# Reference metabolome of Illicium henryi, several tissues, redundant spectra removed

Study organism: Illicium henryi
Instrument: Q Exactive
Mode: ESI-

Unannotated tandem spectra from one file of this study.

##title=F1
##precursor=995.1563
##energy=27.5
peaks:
79.9573 <6.4%> | 96.9601 <100.0%> | 177.0194 <4.0%>
//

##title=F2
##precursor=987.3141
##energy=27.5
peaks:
151.0038 <8.5%> | 178.9986 <5.0%> | 243.0299 <8.6%> | 255.0301 <18.8%> | 271.0251 <48.8%> | 300.0278 <100.0%> | 301.0354 <30.4%> | 463.0891 <75.2%>
//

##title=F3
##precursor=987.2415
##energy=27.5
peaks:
108.0219 <54.5%> | 109.0297 <12.7%> | 117.0346 <6.1%> | 152.0117 <35.7%> | 153.0196 <9.9%> | 173.0243 <4.1%> | 175.0034 <6.4%> | 293.0462 <100.0%>
311.0568 <8.4%> | 409.0782 <40.3%> | 413.0894 <17.0%> | 577.1577 <48.1%>
//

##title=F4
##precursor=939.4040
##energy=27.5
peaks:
121.0296 <9.4%> | 122.0372 <10.6%> | 149.0246 <65.4%> | 150.0323 <68.3%> | 164.0483 <15.8%> | 165.0558 <80.6%> | 180.0436 <6.2%> | 195.0667 <25.1%>
269.0827 <7.2%> | 297.1136 <14.4%> | 314.1161 <9.8%> | 326.1168 <6.9%> | 329.1397 <21.1%> | 341.1400 <8.7%> | 462.1686 <9.8%> | 477.1931 <24.4%>
507.2033 <100.0%> | 555.2246 <47.3%>
//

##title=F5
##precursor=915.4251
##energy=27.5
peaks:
151.0038 <8.0%> | 178.9988 <4.5%> | 226.0276 <5.4%> | 243.0301 <13.3%> | 254.0224 <6.7%> | 255.0303 <12.6%> | 271.0251 <70.4%> | 300.0279 <100.0%>
301.0355 <25.0%> | 463.0890 <91.6%>
//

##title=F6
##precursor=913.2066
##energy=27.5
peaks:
125.0244 <25.4%> | 148.0172 <7.3%> | 149.0247 <4.1%> | 151.0035 <6.8%> | 177.0193 <38.5%> | 178.9982 <4.5%> | 199.0403 <13.5%> | 225.0190 <4.1%>
243.0300 <100.0%> | 255.0298 <17.2%> | 269.0098 <10.1%> | 271.0252 <22.2%> | 283.0247 <15.5%> | 300.0278 <44.0%> | 301.0356 <17.2%> | 609.1486 <20.3%>
745.1628 <44.8%> | 913.1983 <9.5%>
//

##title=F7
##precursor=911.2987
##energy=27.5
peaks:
108.0218 <100.0%> | 109.0296 <16.8%> | 121.0295 <5.3%> | 152.0116 <61.3%> | 153.0195 <18.0%> | 419.0990 <72.4%>
//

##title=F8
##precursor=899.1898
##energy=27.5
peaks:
71.0137 <4.2%> | 89.0244 <5.6%> | 107.0140 <5.6%> | 151.0038 <21.5%> | 178.9984 <7.8%> | 209.1185 <8.2%> | 243.0301 <8.3%> | 255.0301 <23.4%>
269.1395 <14.2%> | 271.0251 <49.3%> | 285.0407 <4.5%> | 300.0278 <100.0%> | 301.0354 <43.3%> | 435.0944 <5.4%> | 449.2036 <31.7%> | 463.0891 <90.0%>
//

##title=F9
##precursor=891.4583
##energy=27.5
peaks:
99.9258 <7.7%> | 116.9286 <100.0%>
//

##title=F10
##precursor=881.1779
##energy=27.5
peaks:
151.0035 <6.4%> | 227.0350 <9.2%> | 243.0294 <6.9%> | 255.0297 <31.4%> | 271.0246 <44.8%> | 284.0324 <9.7%> | 300.0274 <100.0%> | 301.0350 <17.9%>
433.0775 <70.1%> | 447.0937 <10.6%>
//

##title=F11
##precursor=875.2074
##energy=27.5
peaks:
79.9573 <28.3%> | 96.9601 <100.0%> | 439.1074 <78.9%>
//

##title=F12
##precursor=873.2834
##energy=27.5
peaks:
227.0352 <53.6%> | 255.0301 <73.7%> | 256.0370 <7.0%> | 284.0328 <81.0%> | 285.0403 <15.4%> | 447.0938 <100.0%>
//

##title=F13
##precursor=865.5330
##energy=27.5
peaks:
165.1281 <4.7%> | 179.1452 <4.5%> | 247.2064 <4.9%> | 253.0928 <8.9%> | 277.2177 <92.1%> | 291.1969 <99.8%> | 309.2077 <100.0%>
//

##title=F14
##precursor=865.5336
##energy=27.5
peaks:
61.9884 <4.4%> | 116.9288 <7.3%> | 197.1186 <28.7%> | 235.0824 <4.3%> | 253.0933 <13.1%> | 277.2176 <100.0%> | 291.1971 <15.1%> | 309.2072 <30.0%>
//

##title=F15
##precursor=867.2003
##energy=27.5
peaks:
151.0038 <6.8%> | 152.0117 <5.3%> | 178.9990 <4.3%> | 284.0331 <56.1%> | 285.0408 <100.0%> | 419.0993 <5.6%> | 447.0942 <77.2%>
//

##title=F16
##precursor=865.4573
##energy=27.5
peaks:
96.9931 <5.4%> | 141.0171 <100.0%> | 209.1186 <32.7%> | 231.1000 <7.6%> | 249.1101 <4.5%> | 277.2176 <21.2%> | 359.2224 <4.8%>
//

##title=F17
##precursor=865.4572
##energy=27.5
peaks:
141.0171 <100.0%> | 209.1185 <26.7%> | 277.2172 <32.2%>
//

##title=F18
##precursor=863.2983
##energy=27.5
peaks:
85.0295 <6.0%> | 191.0564 <100.0%> | 337.0935 <16.2%>
//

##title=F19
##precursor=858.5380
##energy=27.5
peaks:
68.8915 <6.8%> | 70.9135 <6.7%> | 82.9544 <17.8%> | 84.0090 <100.0%> | 155.1153 <7.3%> | 277.2177 <72.4%> | 335.0101 <9.7%> | 615.3434 <8.4%>
798.3455 <10.4%>
//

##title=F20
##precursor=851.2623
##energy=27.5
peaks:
151.0035 <4.5%> | 284.0330 <53.5%> | 285.0408 <100.0%> | 447.0942 <74.6%>
//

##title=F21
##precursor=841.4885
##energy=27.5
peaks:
116.9284 <100.0%> | 133.0681 <23.2%> | 262.1313 <24.9%> | 282.8674 <29.7%> | 309.2066 <31.4%> | 465.4031 <25.5%> | 468.8127 <28.9%> | 509.7886 <26.9%>
577.3132 <28.9%> | 629.4711 <33.5%>
//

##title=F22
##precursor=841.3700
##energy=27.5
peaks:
99.9258 <7.1%> | 116.9286 <100.0%>
//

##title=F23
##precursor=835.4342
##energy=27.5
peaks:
59.0140 <5.0%> | 87.0089 <4.3%> | 121.0661 <4.8%> | 136.0529 <100.0%> | 148.0532 <5.2%> | 149.0609 <22.0%> | 150.0684 <7.0%> | 163.0761 <6.9%>
164.0841 <6.9%> | 165.0920 <75.8%> | 345.2292 <14.0%> | 464.3138 <8.3%> | 465.3229 <44.4%> | 493.3207 <7.2%> | 510.3211 <8.8%> | 511.3281 <49.5%>
673.3803 <15.4%> | 835.4340 <99.5%>
//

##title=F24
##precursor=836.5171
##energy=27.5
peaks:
61.9884 <100.0%>
//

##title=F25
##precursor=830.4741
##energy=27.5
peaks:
99.9258 <5.8%> | 116.9286 <100.0%>
//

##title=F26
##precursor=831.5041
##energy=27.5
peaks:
78.9590 <83.9%> | 255.2332 <80.2%> | 457.9056 <44.0%> | 470.7021 <60.5%> | 831.5040 <100.0%>
//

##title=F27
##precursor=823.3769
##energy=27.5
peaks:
65.0032 <6.2%> | 83.0139 <4.5%> | 107.0140 <15.2%> | 121.0296 <12.7%> | 151.0038 <52.2%> | 178.9987 <20.4%> | 301.0358 <100.0%>
//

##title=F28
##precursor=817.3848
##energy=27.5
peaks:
59.0138 <100.0%> | 61.9883 <5.3%> | 141.0171 <31.5%> | 277.2177 <7.2%> | 359.2206 <4.6%> | 397.1365 <9.3%> | 697.3365 <4.3%>
//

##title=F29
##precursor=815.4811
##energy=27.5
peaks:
59.0138 <7.4%> | 83.0502 <4.3%> | 209.1187 <77.2%> | 227.1292 <8.2%> | 253.0930 <6.8%> | 277.2176 <100.0%>
//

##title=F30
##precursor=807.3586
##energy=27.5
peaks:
421.1641 <100.0%>
//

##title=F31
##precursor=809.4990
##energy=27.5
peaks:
80.0299 <21.7%> | 92.1013 <100.0%> | 275.8052 <21.4%> | 277.2182 <30.0%> | 592.9846 <27.3%> | 664.8917 <27.5%> | 671.4133 <30.7%>
//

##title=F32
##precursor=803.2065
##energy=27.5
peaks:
85.0296 <6.3%> | 107.0140 <4.8%> | 151.0039 <16.0%> | 151.0402 <5.2%> | 191.0564 <100.0%> | 192.0599 <5.3%> | 285.0408 <8.9%> | 337.0935 <19.0%>
465.1043 <8.3%>
//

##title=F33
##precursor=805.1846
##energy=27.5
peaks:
85.0295 <5.8%> | 191.0563 <100.0%> | 353.0883 <13.5%>
//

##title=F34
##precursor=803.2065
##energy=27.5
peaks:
85.0296 <6.3%> | 107.0140 <4.8%> | 151.0039 <16.0%> | 151.0402 <5.2%> | 191.0564 <100.0%> | 192.0599 <5.3%> | 285.0408 <8.9%> | 337.0935 <19.0%>
465.1043 <8.3%>
//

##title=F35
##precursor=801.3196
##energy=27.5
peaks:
85.0295 <5.9%> | 191.0563 <100.0%> | 337.0935 <18.0%>
//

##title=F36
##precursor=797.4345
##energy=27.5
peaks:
59.0138 <4.0%> | 163.1132 <4.1%> | 165.1285 <20.5%> | 209.1187 <62.1%> | 227.1290 <6.8%> | 247.2067 <10.8%> | 253.0929 <7.6%> | 273.1862 <5.8%>
291.1970 <100.0%>
//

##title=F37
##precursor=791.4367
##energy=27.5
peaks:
56.9593 <12.3%> | 58.9165 <15.0%> | 59.0138 <19.5%> | 61.9884 <66.4%> | 116.9289 <100.0%> | 174.1826 <15.7%> | 209.1190 <34.7%> | 277.2187 <66.8%>
423.3623 <18.3%>
//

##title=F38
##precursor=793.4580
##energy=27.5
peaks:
57.0346 <4.4%> | 191.1443 <20.1%> | 207.1754 <10.4%> | 208.1781 <4.0%> | 261.0810 <7.3%> | 263.0966 <11.3%> | 277.1125 <20.9%> | 305.1077 <4.0%>
307.1232 <100.0%> | 321.1042 <5.3%> | 351.1132 <21.2%> | 497.2973 <9.7%> | 523.2756 <6.8%> | 541.2860 <62.8%> | 793.4604 <17.9%>
//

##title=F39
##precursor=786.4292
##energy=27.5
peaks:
61.9883 <100.0%>
//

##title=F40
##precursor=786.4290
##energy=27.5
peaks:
61.9884 <100.0%> | 209.1185 <12.6%> | 210.1219 <10.0%> | 277.2173 <4.4%> | 278.2207 <5.2%>
//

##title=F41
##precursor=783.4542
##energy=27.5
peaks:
59.0139 <5.4%> | 209.1186 <63.6%> | 227.1290 <6.4%> | 235.0820 <4.9%> | 253.0928 <7.2%> | 277.2174 <100.0%>
//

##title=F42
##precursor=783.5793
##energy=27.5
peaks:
277.2175 <100.0%> | 278.2211 <7.2%>
//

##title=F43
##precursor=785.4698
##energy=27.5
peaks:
59.0139 <6.9%> | 61.9883 <5.8%> | 116.9286 <16.2%> | 209.1185 <55.1%> | 277.2173 <5.8%> | 279.2332 <100.0%>
//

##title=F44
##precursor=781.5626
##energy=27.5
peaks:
79.9574 <13.1%> | 80.9652 <12.7%> | 225.0073 <5.3%> | 277.2176 <100.0%> | 763.3977 <7.0%>
//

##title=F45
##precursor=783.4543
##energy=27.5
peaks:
59.0138 <17.9%> | 61.9883 <10.4%> | 80.9654 <5.7%> | 209.1187 <67.7%> | 227.1294 <15.5%> | 253.0934 <8.8%> | 277.2176 <100.0%>
//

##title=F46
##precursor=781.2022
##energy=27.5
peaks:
78.9590 <43.2%> | 96.9600 <45.0%> | 96.9695 <100.0%> | 439.0864 <22.3%>
//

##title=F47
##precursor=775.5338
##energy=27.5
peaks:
61.9884 <100.0%>
//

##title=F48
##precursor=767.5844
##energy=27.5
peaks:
61.9884 <5.3%> | 279.2332 <100.0%>
//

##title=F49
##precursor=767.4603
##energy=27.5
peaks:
59.0139 <25.8%> | 61.9884 <16.0%> | 211.1342 <94.3%> | 277.2174 <100.0%>
//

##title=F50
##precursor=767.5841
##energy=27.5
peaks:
277.2175 <100.0%>
//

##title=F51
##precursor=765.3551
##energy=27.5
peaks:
60.9931 <19.5%> | 61.9884 <4.0%> | 88.9880 <100.0%> | 89.0243 <8.6%> | 283.1916 <5.0%>
//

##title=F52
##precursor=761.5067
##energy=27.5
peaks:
191.1440 <4.3%> | 209.1551 <100.0%> | 253.1449 <73.9%>
//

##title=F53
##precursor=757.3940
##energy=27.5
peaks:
59.0141 <89.0%> | 61.9883 <81.8%> | 63.9258 <50.4%> | 122.0891 <62.9%> | 138.8775 <55.9%> | 187.9269 <59.4%> | 293.8242 <69.3%> | 299.1951 <59.0%>
757.3935 <100.0%>
//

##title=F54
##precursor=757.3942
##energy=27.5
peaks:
59.0140 <70.7%> | 61.9883 <100.0%> | 65.0523 <46.6%> | 92.1018 <62.9%> | 95.0270 <53.0%> | 125.1336 <60.2%> | 179.1080 <56.9%> | 271.7469 <54.2%>
331.9359 <62.5%>
//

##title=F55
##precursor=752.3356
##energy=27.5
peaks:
61.9883 <100.0%>
//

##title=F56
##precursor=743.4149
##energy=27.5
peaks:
59.0140 <56.0%> | 70.9177 <12.2%> | 116.9288 <19.1%> | 152.1177 <14.5%> | 215.8046 <14.5%> | 253.2186 <100.0%> | 255.2327 <59.8%> | 277.2149 <16.7%>
394.3701 <14.3%> | 624.1786 <17.7%> | 726.9308 <14.5%>
//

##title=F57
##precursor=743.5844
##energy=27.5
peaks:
255.2333 <100.0%>
//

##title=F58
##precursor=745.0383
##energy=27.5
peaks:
59.0138 <98.4%> | 117.0043 <6.5%> | 159.0148 <46.5%> | 160.0162 <8.9%> | 161.0127 <8.5%> | 174.9924 <25.9%> | 176.9813 <8.5%> | 201.0255 <26.1%>
217.0030 <100.0%> | 218.0057 <6.4%> | 301.0261 <15.6%> | 302.0295 <5.3%> | 303.0228 <11.5%> | 317.0041 <9.4%> | 318.9993 <8.5%> | 359.0128 <10.4%>
543.0028 <14.7%>
//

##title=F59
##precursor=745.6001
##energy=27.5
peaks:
255.2332 <100.0%>
//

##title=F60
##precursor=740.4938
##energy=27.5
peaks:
61.9884 <100.0%> | 83.0504 <4.2%> | 679.5052 <4.9%> | 680.5070 <12.9%>
//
